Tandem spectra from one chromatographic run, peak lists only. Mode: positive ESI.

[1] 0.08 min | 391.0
149.0 (100); 149.6 (15); 166.7 (23); 260.4 (55); 278.7 (53); 298.7 (15)

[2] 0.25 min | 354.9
266.8 (17); 269.0 (22); 284.6 (100); 299.2 (3)

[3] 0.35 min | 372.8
129.9 (10); 286.0 (3); 286.9 (6); 355.8 (70); 356.9 (100)

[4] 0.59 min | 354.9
200.8 (7); 266.9 (14); 284.6 (100); 286.2 (3); 301.6 (15)

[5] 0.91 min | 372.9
225.6 (12); 241.9 (4); 259.6 (7); 284.4 (10); 286.1 (7); 286.8 (5); 355.9 (100); 356.9 (100)

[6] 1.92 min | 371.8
128.7 (4); 146.4 (3); 240.5 (2); 258.9 (4); 270.1 (4); 284.7 (13); 354.8 (100); 355.8 (33)

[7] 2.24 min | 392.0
112.7 (3); 149.0 (100); 150.1 (4); 165.9 (3); 166.8 (45); 167.8 (2); 259.8 (2); 260.6 (14); 277.8 (3); 278.7 (57); 279.8 (10)

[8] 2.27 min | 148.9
43.0 (3); 115.9 (12); 116.7 (100); 129.9 (15); 130.9 (9); 134.5 (17)

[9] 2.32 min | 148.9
99.6 (4); 101.8 (4); 115.3 (2); 116.6 (100); 120.9 (6); 130.7 (10); 133.3 (6); 134.6 (41); 148.6 (11)

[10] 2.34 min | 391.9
149.0 (100); 149.9 (6); 165.9 (2); 166.8 (42); 260.6 (10); 261.5 (5); 278.0 (2); 278.7 (50); 279.8 (4)

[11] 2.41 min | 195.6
88.8 (4); 106.8 (23); 120.7 (5); 138.1 (4); 150.7 (6); 152.9 (2); 162.9 (35); 163.7 (100); 167.0 (3); 178.8 (8); 180.7 (20); 181.5 (56)

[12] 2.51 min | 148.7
116.7 (100); 120.9 (21); 129.9 (16); 130.9 (24); 131.9 (4); 133.1 (4); 133.9 (2); 134.6 (22); 138.8 (8)

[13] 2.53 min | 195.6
132.7 (13); 149.0 (7); 155.2 (6); 161.3 (3); 162.7 (47); 163.7 (100); 168.2 (5); 177.7 (8); 180.6 (8); 181.4 (69); 182.0 (3); 192.4 (5); 195.7 (7)

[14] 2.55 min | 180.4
106.0 (5); 120.8 (5); 145.7 (6); 146.8 (4); 148.6 (28); 162.1 (15); 162.9 (100); 165.6 (34); 166.6 (14)

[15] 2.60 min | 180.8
102.6 (4); 104.7 (12); 122.8 (15); 124.7 (5); 135.9 (5); 147.9 (4); 148.9 (22); 149.6 (9); 151.4 (19); 161.9 (7); 162.8 (100); 165.6 (2); 166.4 (20); 180.8 (3)

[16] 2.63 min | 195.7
89.0 (3); 106.8 (2); 132.5 (2); 150.9 (5); 162.7 (21); 163.7 (100); 178.9 (11); 180.6 (23); 181.5 (34); 183.6 (3)

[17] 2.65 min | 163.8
84.9 (44); 88.8 (8); 90.1 (6); 105.2 (35); 106.0 (19); 106.9 (76); 107.7 (14); 117.0 (9); 117.9 (13); 118.5 (9); 120.8 (9); 131.7 (95); 132.9 (5); 133.7 (24); 136.2 (10); 144.7 (18); 146.2 (11); 146.8 (39); 148.6 (100); 149.7 (95); 163.9 (22)

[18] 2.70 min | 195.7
88.7 (4); 135.1 (7); 136.7 (3); 138.1 (4); 146.4 (4); 149.0 (6); 153.1 (7); 158.6 (7); 161.4 (6); 162.6 (53); 163.7 (100); 164.6 (5); 176.7 (8); 180.6 (38); 181.5 (45); 195.6 (11)

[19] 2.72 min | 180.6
104.8 (10); 105.7 (5); 108.2 (3); 121.9 (4); 123.0 (36); 134.9 (7); 138.6 (8); 148.7 (31); 149.7 (4); 156.7 (11); 161.7 (15); 162.8 (100); 164.0 (7); 165.1 (28); 166.7 (26)

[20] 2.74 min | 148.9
102.0 (4); 111.3 (4); 116.6 (100); 120.7 (5); 130.6 (27); 134.5 (87); 138.7 (5)

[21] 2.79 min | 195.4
89.1 (7); 94.9 (9); 117.0 (3); 134.8 (3); 139.0 (6); 148.8 (9); 162.7 (100); 165.0 (5); 167.0 (3); 177.1 (4); 180.6 (31); 182.6 (6)

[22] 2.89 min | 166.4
96.0 (17); 104.9 (71); 105.9 (9); 120.1 (32); 123.8 (18); 125.0 (10); 130.3 (8); 134.7 (58); 138.0 (7); 138.8 (10); 148.8 (14); 151.3 (100); 152.4 (80); 164.7 (45)

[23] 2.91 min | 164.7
59.0 (7); 85.9 (11); 103.7 (4); 105.5 (7); 117.6 (21); 118.7 (4); 120.8 (10); 131.0 (4); 131.7 (48); 132.8 (100); 133.8 (57); 134.6 (8); 135.6 (11); 137.3 (4); 146.7 (14); 149.7 (93); 150.6 (93); 164.8 (7)

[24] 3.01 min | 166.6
88.0 (19); 104.8 (50); 105.8 (6); 107.1 (16); 120.2 (100); 121.1 (25); 122.9 (9); 131.0 (15); 133.6 (10); 134.7 (39); 135.7 (9); 148.9 (85); 151.6 (34); 152.7 (44); 166.8 (13)

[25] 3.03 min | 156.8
70.3 (6); 78.8 (100); 83.8 (3); 84.6 (9); 93.1 (4); 97.0 (7); 99.0 (4); 109.4 (12); 111.0 (8); 112.1 (5); 115.0 (5); 120.7 (12); 124.6 (11); 137.9 (3); 138.9 (60)

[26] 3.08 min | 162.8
84.9 (33); 88.6 (52); 104.9 (100); 106.8 (64); 117.1 (51); 121.1 (57); 130.2 (69); 131.7 (20); 134.5 (31); 144.8 (61); 147.6 (25); 148.5 (50); 149.8 (22); 152.2 (17)

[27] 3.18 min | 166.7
70.9 (12); 105.0 (100); 120.0 (32); 122.8 (19); 123.9 (8); 132.8 (10); 133.8 (4); 134.7 (44); 138.7 (40); 148.9 (72); 151.7 (47); 152.6 (71)

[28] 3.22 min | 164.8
106.8 (11); 107.7 (4); 118.0 (8); 119.5 (10); 131.6 (55); 132.8 (58); 133.6 (100); 134.7 (12); 146.8 (15); 147.6 (13); 149.6 (59); 150.6 (72); 164.7 (11)

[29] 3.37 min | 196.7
91.3 (9); 135.4 (4); 137.1 (3); 150.9 (3); 163.6 (100); 164.7 (10); 168.0 (3); 178.8 (3); 181.5 (61)

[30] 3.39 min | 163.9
88.8 (4); 100.7 (7); 105.0 (26); 106.8 (11); 116.7 (7); 117.9 (12); 119.0 (5); 131.5 (53); 133.7 (45); 134.7 (13); 144.8 (33); 145.7 (11); 146.7 (7); 149.7 (100); 153.6 (5)

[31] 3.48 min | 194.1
96.1 (8); 131.9 (2); 158.7 (5); 161.6 (74); 176.4 (28); 179.6 (100); 180.6 (7)

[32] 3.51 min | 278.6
148.8 (50); 166.7 (33); 204.7 (100); 214.7 (10); 216.9 (18); 222.6 (9); 232.9 (17); 242.7 (12); 249.4 (42); 259.9 (30); 260.9 (14); 263.3 (16)

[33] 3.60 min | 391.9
112.6 (3); 148.0 (3); 149.0 (100); 149.9 (11); 166.8 (27); 167.8 (3); 260.4 (3); 278.7 (40); 320.6 (5); 338.0 (3)

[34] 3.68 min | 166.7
71.2 (16); 80.9 (13); 85.1 (9); 92.4 (20); 93.0 (13); 104.8 (35); 105.8 (3); 107.1 (13); 108.8 (19); 119.3 (27); 120.0 (58); 121.1 (65); 133.6 (16); 134.7 (56); 148.0 (33); 148.8 (100); 151.6 (61); 160.6 (17)

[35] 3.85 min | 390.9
149.0 (100); 150.5 (3); 163.6 (2); 166.5 (28); 180.9 (3); 255.9 (3); 256.8 (4); 259.5 (6); 260.6 (11); 278.7 (61); 297.6 (10); 309.4 (3); 346.6 (4); 361.7 (2); 372.1 (5); 374.1 (2); 375.6 (3)

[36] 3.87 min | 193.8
102.8 (4); 130.7 (2); 132.9 (3); 134.9 (10); 161.0 (18); 161.6 (58); 164.7 (9); 175.6 (4); 176.8 (4); 179.5 (100); 193.8 (6)

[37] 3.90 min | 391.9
112.5 (20); 117.7 (3); 148.9 (100); 149.7 (17); 150.5 (10); 166.8 (93); 167.9 (5); 258.6 (4); 260.6 (18); 261.8 (3); 265.6 (2); 277.2 (6); 278.7 (95); 280.0 (8); 314.0 (8); 315.7 (2); 320.4 (4); 325.1 (3); 338.5 (6); 356.5 (6); 359.8 (4); 373.0 (5)

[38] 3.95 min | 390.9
112.7 (7); 149.0 (100); 149.6 (4); 166.8 (52); 260.5 (8); 278.7 (59); 330.9 (3); 376.6 (10)

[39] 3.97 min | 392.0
112.7 (2); 121.0 (3); 149.0 (100); 166.8 (25); 167.8 (3); 260.2 (9); 277.8 (4); 278.8 (60); 279.5 (4); 377.4 (4)

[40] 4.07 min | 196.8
62.1 (4); 100.6 (3); 158.6 (5); 163.7 (100); 164.5 (6); 179.2 (2); 180.9 (15); 181.6 (33); 182.6 (5); 183.6 (2)

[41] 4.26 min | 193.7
116.9 (2); 131.6 (3); 135.6 (9); 161.0 (11); 161.7 (79); 164.5 (14); 175.1 (3); 179.5 (100); 193.5 (8)

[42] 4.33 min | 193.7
121.2 (3); 131.1 (3); 133.6 (6); 134.7 (5); 146.9 (26); 149.0 (3); 150.1 (3); 161.6 (76); 164.6 (6); 175.2 (12); 178.9 (17); 179.6 (100); 181.6 (4); 193.9 (9)

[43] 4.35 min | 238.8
92.8 (8); 154.8 (7); 160.9 (7); 162.2 (6); 162.8 (100); 177.1 (5); 178.9 (4); 180.3 (9); 191.2 (10); 206.8 (40); 208.6 (3); 209.3 (2); 213.9 (6); 220.9 (9); 238.8 (2)

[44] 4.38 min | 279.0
149.0 (100); 163.0 (9); 166.7 (76); 204.7 (95); 213.6 (8); 232.8 (11); 241.9 (25); 244.3 (22); 246.7 (14); 253.4 (10); 264.3 (18)

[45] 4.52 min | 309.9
79.3 (24); 94.8 (23); 108.9 (6); 188.3 (12); 203.1 (25); 221.5 (13); 263.8 (64); 290.8 (26); 292.7 (13); 295.5 (100)

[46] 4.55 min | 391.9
112.4 (9); 149.0 (100); 150.2 (8); 165.4 (4); 166.7 (73); 167.9 (8); 210.8 (2); 216.7 (3); 260.5 (42); 261.5 (3); 278.8 (76); 279.9 (9); 320.3 (2); 345.5 (2); 362.3 (4)

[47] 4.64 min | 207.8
98.9 (15); 119.8 (11); 144.5 (48); 149.8 (14); 150.6 (5); 157.6 (15); 161.5 (56); 175.7 (44); 178.9 (36); 179.5 (38); 188.4 (37); 189.2 (29); 190.6 (44); 193.1 (100); 193.8 (20)

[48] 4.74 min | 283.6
153.1 (17); 166.6 (3); 195.0 (7); 203.8 (17); 222.7 (16); 223.6 (7); 266.8 (22); 268.9 (100); 269.8 (29); 272.6 (12)

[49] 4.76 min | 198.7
84.7 (23); 96.7 (14); 110.9 (20); 141.6 (11); 157.1 (42); 162.2 (21); 163.1 (28); 165.5 (50); 166.2 (7); 166.8 (14); 180.8 (100); 183.9 (40); 184.6 (24); 198.6 (3)

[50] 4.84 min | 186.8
112.3 (27); 114.8 (8); 119.9 (4); 124.3 (9); 126.9 (5); 131.1 (3); 140.9 (3); 153.7 (2); 155.9 (4); 156.9 (11); 168.8 (100); 169.7 (9); 172.5 (4)

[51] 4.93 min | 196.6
121.0 (3); 121.7 (2); 163.7 (100); 178.8 (9); 180.2 (6); 181.5 (41); 182.6 (11)

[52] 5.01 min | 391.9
111.9 (10); 149.0 (100); 150.1 (3); 166.7 (52); 167.7 (5); 259.6 (11); 260.5 (7); 277.9 (6); 278.7 (61); 279.6 (18); 338.0 (3); 356.9 (4)

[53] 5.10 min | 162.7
89.8 (37); 96.5 (27); 104.7 (43); 106.9 (42); 115.8 (52); 117.8 (58); 130.8 (57); 131.9 (35); 133.8 (14); 134.8 (33); 143.8 (14); 144.4 (38); 148.6 (100)

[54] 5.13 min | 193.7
58.8 (2); 106.6 (4); 116.5 (6); 131.0 (3); 134.8 (11); 146.9 (9); 148.7 (5); 160.8 (23); 161.8 (93); 164.8 (5); 166.4 (4); 174.9 (23); 178.6 (7); 179.5 (100); 190.9 (5); 193.6 (7)

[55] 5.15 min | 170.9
92.9 (22); 98.9 (3); 107.0 (3); 124.8 (11); 128.0 (4); 128.8 (10); 147.4 (17); 152.7 (100); 156.7 (12)

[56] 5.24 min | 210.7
83.0 (8); 106.6 (19); 111.4 (17); 120.8 (18); 124.7 (5); 126.8 (4); 140.0 (12); 149.0 (95); 166.6 (5); 177.6 (100); 178.7 (18); 192.9 (27); 195.2 (70); 208.5 (6); 210.5 (24)

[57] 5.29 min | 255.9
134.7 (8); 152.8 (20); 182.9 (15); 190.9 (19); 193.0 (17); 196.0 (4); 202.4 (17); 220.1 (10); 237.9 (21); 238.9 (100); 246.1 (16)

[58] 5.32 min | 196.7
163.7 (100); 178.8 (4); 180.8 (15); 181.5 (21); 182.4 (5)

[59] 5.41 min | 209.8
83.0 (8); 86.9 (16); 104.7 (8); 138.6 (6); 152.5 (12); 162.9 (6); 163.9 (33); 174.6 (15); 177.6 (100); 178.8 (9); 191.7 (5); 194.8 (12); 195.5 (26); 201.7 (13)

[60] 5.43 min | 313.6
204.6 (100); 228.6 (42); 234.9 (68); 257.0 (67); 266.8 (21); 269.9 (47); 281.1 (17); 284.5 (21); 285.5 (19); 291.0 (52); 296.0 (47); 297.2 (13); 299.4 (11); 300.5 (5); 303.6 (27); 304.6 (16)

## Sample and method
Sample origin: Pseudomonas aeruginosa
MS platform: LCQ Advantage
Treatment: untreated
Strain: PA14
Data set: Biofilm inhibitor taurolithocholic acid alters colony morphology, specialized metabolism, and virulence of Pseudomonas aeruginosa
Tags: Bile acids, biofilms, taurolithocholic acid
